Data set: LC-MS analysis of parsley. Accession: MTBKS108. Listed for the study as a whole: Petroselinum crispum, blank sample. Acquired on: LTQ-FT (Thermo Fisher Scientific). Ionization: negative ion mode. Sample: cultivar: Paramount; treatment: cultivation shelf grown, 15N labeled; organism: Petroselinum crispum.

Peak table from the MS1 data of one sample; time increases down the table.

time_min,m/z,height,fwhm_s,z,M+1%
56.48,552.7659,1.0e5,27,-,-
56.48,1354.0173,8.6e4,30,-,-
56.48,789.6530,8.5e4,18,-,-
56.48,482.1037,8.3e4,43,-,-
56.48,845.0862,7.9e4,29,-,-
56.48,1116.3603,7.6e4,27,1,31
56.48,345.4825,7.2e4,14,-,-
56.48,518.0933,7.1e4,37,-,-
56.48,1114.2659,6.4e4,19,-,-
56.48,562.5155,6.1e4,43,-,-
56.48,502.5176,5.9e4,27,-,-
56.48,1124.5623,5.9e4,29,-,-
56.48,482.4272,5.8e4,31,-,-
56.48,1106.1213,5.4e4,27,-,-
56.48,1116.3783,5.2e4,27,-,-
56.48,325.1580,4.9e4,32,-,-
56.48,1116.4129,4.7e4,19,1,50
56.48,749.4300,4.6e4,43,-,-
56.48,655.0990,4.4e4,33,-,-
56.48,957.1376,4.3e4,43,-,-
56.48,539.5972,3.9e4,14,-,-
56.48,559.4405,3.8e4,33,-,-
56.48,450.2256,3.8e4,21,-,-
56.48,1114.7467,3.4e4,14,3,196
56.48,1114.9108,3.4e4,21,2,213
56.48,821.5052,3.3e4,34,-,-
56.48,1114.8515,3.2e4,25,-,-
56.48,1116.7429,3.1e4,23,-,-
56.48,1125.5831,3.1e4,29,-,-
56.48,1114.8963,3.0e4,23,-,-
56.48,1107.1097,3.0e4,23,-,-
56.48,1115.5346,2.9e4,29,1,106
56.48,557.0714,2.5e4,31,-,-
56.52,1122.3753,1.2e5,35,-,-
56.52,1125.8867,9.6e4,39,-,-
56.52,483.0744,9.0e4,43,-,-
56.52,223.2616,8.6e4,23,-,-
56.52,483.7241,8.5e4,35,-,-
56.52,1115.1060,7.9e4,25,-,-
56.52,1348.9414,7.5e4,43,-,-
56.52,559.4548,6.6e4,43,-,-
56.52,480.4944,6.4e4,41,-,-
56.52,1114.7023,6.0e4,21,1,53
56.52,1129.4206,5.6e4,35,-,-
56.52,561.6376,5.5e4,43,-,-
56.52,480.8154,5.4e4,43,-,-
56.52,1115.0458,4.7e4,29,3,226
56.52,557.1642,4.6e4,37,-,-
56.52,745.5473,4.4e4,29,-,-
56.52,448.2626,4.2e4,41,-,-
56.52,1114.9583,4.0e4,27,-,-
56.52,1114.9710,4.0e4,17,2,92
56.52,557.0905,3.9e4,22,-,-
56.52,750.9932,3.8e4,41,-,-
56.52,327.6611,3.8e4,20,-,-
56.52,554.8384,3.6e4,37,-,-
56.52,1116.5484,3.5e4,19,-,-
56.52,1114.8806,3.4e4,21,1,55
56.52,539.5879,3.4e4,16,-,-
56.52,557.2721,3.1e4,37,-,-
56.52,557.0509,3.1e4,14,-,-
56.52,1116.5940,3.1e4,21,-,-
56.52,564.4281,3.0e4,18,-,-
56.52,557.0861,2.9e4,39,-,-
56.52,557.2002,2.9e4,31,-,-
56.52,1114.8664,2.7e4,25,1,69
56.52,557.2937,2.2e4,23,-,-
56.52,561.4910,2.2e4,21,-,-
56.52,557.0551,2.1e4,23,-,-
56.56,614.1750,1.1e5,18,-,-
56.56,515.1481,8.4e4,15,-,-
56.56,1118.8855,4.7e4,33,-,-
56.56,368.5088,4.6e4,47,-,-
56.56,425.2029,4.5e4,18,-,-
56.56,520.9682,4.3e4,43,-,-
56.56,556.9880,4.1e4,27,-,-
56.56,960.9718,4.1e4,45,-,-
56.56,276.3837,3.1e4,18,-,-
56.56,557.1719,2.7e4,35,-,-
56.56,958.4079,2.3e4,14,-,-
56.56,1116.6802,2.3e4,23,2,178
56.60,552.7566,8.4e4,18,-,-
56.60,837.7061,6.2e4,31,-,-
56.60,502.5081,4.7e4,18,-,-
56.60,345.4769,4.7e4,39,-,-
56.60,559.8900,4.1e4,50,-,-
56.60,425.1959,3.8e4,35,-,-
56.60,1116.4429,3.4e4,27,-,-
56.60,521.0951,3.2e4,25,-,-
56.60,1116.6088,3.0e4,16,-,-
56.60,557.1845,2.9e4,39,-,-
56.60,345.4715,2.7e4,10,-,-
56.60,1394.7399,2.7e4,19,-,-
56.60,359.7420,2.4e4,9,-,-
56.60,516.8528,2.3e4,29,-,-
56.60,557.0608,2.1e4,37,-,-
56.60,1115.9451,2.1e4,17,2,168
56.63,691.1527,7.2e4,37,1,29
56.63,1394.7753,4.2e4,25,2,100
56.63,557.1686,3.8e4,39,-,-
